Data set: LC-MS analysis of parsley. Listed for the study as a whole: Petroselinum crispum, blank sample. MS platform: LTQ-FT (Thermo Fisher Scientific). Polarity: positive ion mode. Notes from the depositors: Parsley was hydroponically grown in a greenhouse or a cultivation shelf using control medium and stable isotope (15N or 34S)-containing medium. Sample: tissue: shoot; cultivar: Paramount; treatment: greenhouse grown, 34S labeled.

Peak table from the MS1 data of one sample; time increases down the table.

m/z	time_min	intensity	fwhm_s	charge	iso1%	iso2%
665.1718	52.70	7.7e4	13	1	28	6
559.1450	52.70	2.8e4	23	1	33	-
724.4693	52.73	2.5e4	17	-	-	-
793.2192	52.81	7.5e4	15	1	39	10
183.0864	52.81	2.4e4	39	-	-	-
680.4432	52.84	4.5e4	24	1	31	-
540.2077	52.88	2.7e4	13	1	29	-
641.1505	52.91	5.3e4	17	1	38	9
535.1911	52.98	1.1e5	15	1	27	5
533.1954	52.98	6.4e4	15	1	28	-
781.2193	52.98	6.1e4	17	1	34	8
723.1768	53.02	4.5e4	17	1	33	9
637.1765	53.13	1.1e5	13	1	26	5
849.2445	53.13	1.1e5	17	1	41	10
783.2348	53.24	4.7e4	17	1	34	10
724.4690	53.27	3.1e4	26	1	34	-
444.1499	53.31	7.8e4	19	1	19	-
605.1140	53.34	3.5e4	22	1	26	-
865.3491	53.34	2.3e4	37	1	44	-
633.2558	53.38	3.1e4	32	-	-	-
451.2901	53.42	3.8e4	17	1	26	-
468.3168	53.42	3.3e4	17	1	22	-
851.2610	53.53	3.4e4	17	1	39	12
442.2646	53.81	5.4e4	15	1	20	-
479.1549	53.88	3.3e4	17	1	22	-
556.2026	53.99	3.7e4	15	1	24	-
834.3185	54.03	3.2e4	13	1	33	-
865.3494	54.07	5.2e4	19	1	44	15
805.2191	54.10	5.1e4	19	1	38	-
879.2924	54.14	3.0e4	19	1	45	13
619.2766	54.14	2.8e4	22	1	40	-
997.4281	54.14	2.3e4	32	1	56	21
672.1927	54.21	7.8e4	15	1	32	6
797.1931	54.21	5.1e4	19	1	40	11
1233.3523	54.35	2.3e4	18	1	71	29
595.1451	54.39	6.2e4	16	1	36	-
598.2712	54.39	4.2e4	16	1	26	-
707.1825	54.39	2.6e4	18	1	36	-
635.1974	54.47	1.1e5	16	1	30	6
995.3766	54.47	2.4e4	14	1	44	20
801.2243	54.50	5.4e4	31	1	43	14
1099.6004	54.50	2.4e4	71	-	-	-
665.1717	54.66	3.2e4	15	1	32	-
550.3224	54.69	5.0e4	15	1	28	-
1099.8501	54.77	3.5e4	69	2	100	-
602.2915	54.77	2.4e4	15	1	33	-
526.2286	54.80	9.3e4	17	1	27	-
509.2020	54.80	6.5e4	17	1	26	-
1100.1008	54.80	3.6e4	67	-	-	-
951.3503	54.84	4.8e4	35	1	50	16
685.1768	54.94	8.6e4	17	1	32	8
554.3174	54.94	5.0e4	15	1	26	-
537.2909	54.94	5.0e4	15	1	25	-
837.2458	55.01	3.1e4	18	1	43	14
183.0864	55.01	2.5e4	13	-	-	-
473.1443	55.01	2.4e4	20	1	22	-
1083.4281	55.05	1.1e5	32	1	54	18
619.2761	55.17	6.1e4	16	1	35	6
563.1393	55.32	6.0e4	18	1	27	-
807.2344	55.40	5.1e4	18	1	42	10
183.0863	55.40	2.4e4	25	-	-	-
1005.2663	55.47	4.0e4	17	1	53	18
634.1950	55.61	2.7e4	21	1	30	-
747.2510	55.64	9.9e4	17	1	36	8
526.2155	55.64	2.9e4	32	-	-	-
581.5989	55.68	3.1e4	30	-	-	-
1192.3556	55.71	1.1e5	17	1	61	26
1011.2799	55.71	4.0e4	17	1	44	18
1175.3279	55.75	1.1e5	15	1	66	22
471.1501	55.75	8.3e4	21	1	22	-
654.0916	55.75	2.5e4	30	1	35	-
413.1082	55.78	1.1e5	24	1	21	-
526.2091	55.78	2.7e4	15	-	-	-
650.0238	55.78	2.6e4	19	-	-	-
613.9237	55.78	2.4e4	26	-	-	-
576.1570	55.82	5.9e4	28	1	38	5
789.1895	55.82	5.0e4	22	1	45	-
597.1016	55.82	3.4e4	28	-	-	-
581.6055	55.82	3.0e4	19	-	-	-
953.2375	55.86	5.2e4	19	1	50	18
581.1274	55.86	3.1e4	26	2	92	-
650.0352	55.86	2.6e4	32	-	-	-
561.1607	55.89	4.1e4	24	1	27	-
578.1869	55.89	3.3e4	17	1	28	-
526.2304	55.89	2.8e4	11	-	-	-
650.0461	55.89	2.5e4	13	-	-	-
1048.3107	55.96	3.5e4	19	1	59	22
821.2504	56.07	4.2e4	15	1	34	8
418.2073	56.11	3.5e4	17	1	21	-
1169.4285	56.22	9.4e4	15	1	57	22
831.2350	56.25	3.6e4	17	1	50	12
670.0990	56.39	2.9e4	6	1	54	-
639.1698	56.43	6.1e4	25	1	33	-
636.1616	56.43	4.0e4	19	2	56	-
644.1472	56.47	4.9e4	19	2	65	-
526.2431	56.47	4.3e4	25	-	-	-
526.2323	56.47	2.5e4	15	-	-	-
711.1266	56.51	4.7e4	15	1	44	-
645.1483	56.51	4.4e4	13	2	53	-
670.0997	56.51	4.1e4	10	-	-	-
